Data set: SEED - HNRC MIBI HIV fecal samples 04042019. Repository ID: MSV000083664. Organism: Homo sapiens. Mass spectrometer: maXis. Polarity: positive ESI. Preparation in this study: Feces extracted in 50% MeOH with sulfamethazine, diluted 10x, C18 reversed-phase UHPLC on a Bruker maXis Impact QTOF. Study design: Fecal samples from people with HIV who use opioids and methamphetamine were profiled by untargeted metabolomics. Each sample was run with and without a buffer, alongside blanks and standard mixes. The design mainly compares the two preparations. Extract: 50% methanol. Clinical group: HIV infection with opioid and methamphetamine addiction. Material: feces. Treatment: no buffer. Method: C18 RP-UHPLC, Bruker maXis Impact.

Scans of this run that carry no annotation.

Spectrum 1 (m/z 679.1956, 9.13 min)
S [> 30 %]: 142.937
M [10–30 %]: 164.921 264.844 538.517
W [≤ 10 %]: 144.934 184.890 511.300 539.532

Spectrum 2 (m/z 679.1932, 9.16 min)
S [> 30 %]: 142.938
M [10–30 %]: 264.846 538.516
W [≤ 10 %]: 144.936 184.886 265.846 284.810 312.288 342.781 511.286 536.506 539.517 676.505 677.529

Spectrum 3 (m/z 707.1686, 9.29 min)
S [> 30 %]: 707.169
W [≤ 10 %]: 184.889 223.062 225.060 285.011 300.066 355.069 356.073 357.068 358.064 361.026 373.098 427.314 428.316

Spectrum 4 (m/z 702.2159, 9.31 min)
S [> 30 %]: 223.063 299.060 341.018 355.067 356.070 359.029 429.086
M [10–30 %]: 149.045 225.041 266.999 283.057 285.011 357.067 427.320

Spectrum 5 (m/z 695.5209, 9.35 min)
S [> 30 %]: 695.524
W [≤ 10 %]: 162.906 184.890 280.263 395.252 692.490 693.477

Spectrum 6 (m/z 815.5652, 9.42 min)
S [> 30 %]: 184.071 815.559
W [≤ 10 %]: 164.920 342.774

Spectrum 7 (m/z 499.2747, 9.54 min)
S [> 30 %]: 499.275
M [10–30 %]: 184.887
W [≤ 10 %]: 284.811 346.789 441.331 497.269

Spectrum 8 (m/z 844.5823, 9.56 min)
S [> 30 %]: 844.580 845.082
W [≤ 10 %]: 844.470 844.843

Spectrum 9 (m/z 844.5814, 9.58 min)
S [> 30 %]: 844.584
W [≤ 10 %]: 719.517

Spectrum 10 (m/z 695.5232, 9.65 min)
S [> 30 %]: 321.238 695.524
W [≤ 10 %]: 184.888 190.900 284.818 322.246 342.772 692.793

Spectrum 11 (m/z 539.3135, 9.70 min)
S [> 30 %]: 142.937 282.279 537.338
M [10–30 %]: 184.887 283.278 299.308 311.297 499.271
W [≤ 10 %]: 144.933 185.887 284.291 365.167 497.275 500.270

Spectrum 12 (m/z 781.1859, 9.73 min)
S [> 30 %]: 781.188
W [≤ 10 %]: 223.061 281.054 285.010 299.061 341.012 355.065 356.065 357.069 371.101 373.099 429.086 431.083 524.508

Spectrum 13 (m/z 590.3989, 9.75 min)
S [> 30 %]: 587.548 588.552
M [10–30 %]: 590.398
W [≤ 10 %]: 121.097 429.333 587.469

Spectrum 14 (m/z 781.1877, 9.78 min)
S [> 30 %]: 781.190
M [10–30 %]: 355.071 524.504
W [≤ 10 %]: 223.062 281.049 300.064 356.072 429.329 777.831 779.501

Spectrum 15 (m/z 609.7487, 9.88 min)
S [> 30 %]: 609.744
W [≤ 10 %]: 97.098 184.889 380.242 473.354 607.460

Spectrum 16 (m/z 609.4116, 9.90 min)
S [> 30 %]: 609.412
W [≤ 10 %]: 80.947 184.891 185.884 284.812

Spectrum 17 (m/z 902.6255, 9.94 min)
S [> 30 %]: 902.624
W [≤ 10 %]: 242.846 342.770

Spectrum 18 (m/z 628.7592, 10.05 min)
S [> 30 %]: 628.757
W [≤ 10 %]: 374.236 443.345 625.395 625.477 626.399

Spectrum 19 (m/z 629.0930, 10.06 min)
S [> 30 %]: 629.092
W [≤ 10 %]: 90.977 226.946 443.341 621.368 626.404 626.490 627.403 627.446

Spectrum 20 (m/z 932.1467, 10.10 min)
S [> 30 %]: 932.145
W [≤ 10 %]: 96.920 216.918 565.497

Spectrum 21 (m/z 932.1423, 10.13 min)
S [> 30 %]: 932.146
W [≤ 10 %]: 578.502 579.516

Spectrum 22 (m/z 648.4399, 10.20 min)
S [> 30 %]: 648.442
M [10–30 %]: 645.510
W [≤ 10 %]: 80.947 184.886 186.122 216.925 443.346 646.538

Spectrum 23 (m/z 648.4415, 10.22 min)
S [> 30 %]: 648.440
W [≤ 10 %]: 184.890 218.913 577.425 578.425 578.516 590.516 645.428 645.503 646.504

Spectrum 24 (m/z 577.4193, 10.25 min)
S [> 30 %]: 577.417
W [≤ 10 %]: 334.235 519.262 575.393

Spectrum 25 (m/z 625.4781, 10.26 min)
S [> 30 %]: 622.029
M [10–30 %]: 540.007 623.031
W [≤ 10 %]: 331.954 393.969 413.980 415.973 455.989 457.362 475.994 477.989 541.007 558.016 625.479

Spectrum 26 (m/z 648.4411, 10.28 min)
S [> 30 %]: 648.440
W [≤ 10 %]: 80.946 90.975 313.193 457.364 458.362 496.344 577.415 590.512 592.526 593.529 617.450 645.504 646.509

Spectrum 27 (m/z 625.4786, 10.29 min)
S [> 30 %]: 622.029
M [10–30 %]: 540.007 623.032
W [≤ 10 %]: 393.970 413.979 415.972 455.346 455.987 457.361 475.994 477.988 541.011 558.017 625.482

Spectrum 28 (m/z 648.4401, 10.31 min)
S [> 30 %]: 645.510 648.440
M [10–30 %]: 646.511
W [≤ 10 %]: 216.923 324.202 349.237 457.363 458.354 590.505 592.527 593.536 617.458 645.354

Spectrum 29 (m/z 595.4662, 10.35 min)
S [> 30 %]: 592.528 593.532
M [10–30 %]: 457.366 595.468
W [≤ 10 %]: 302.224 316.240 317.239 458.363 593.379

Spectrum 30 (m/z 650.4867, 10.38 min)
S [> 30 %]: 592.528 593.533 648.105 648.443
M [10–30 %]: 80.947 324.205 594.539 608.425 617.454 647.519 648.778
W [≤ 10 %]: 267.134 609.425 618.466
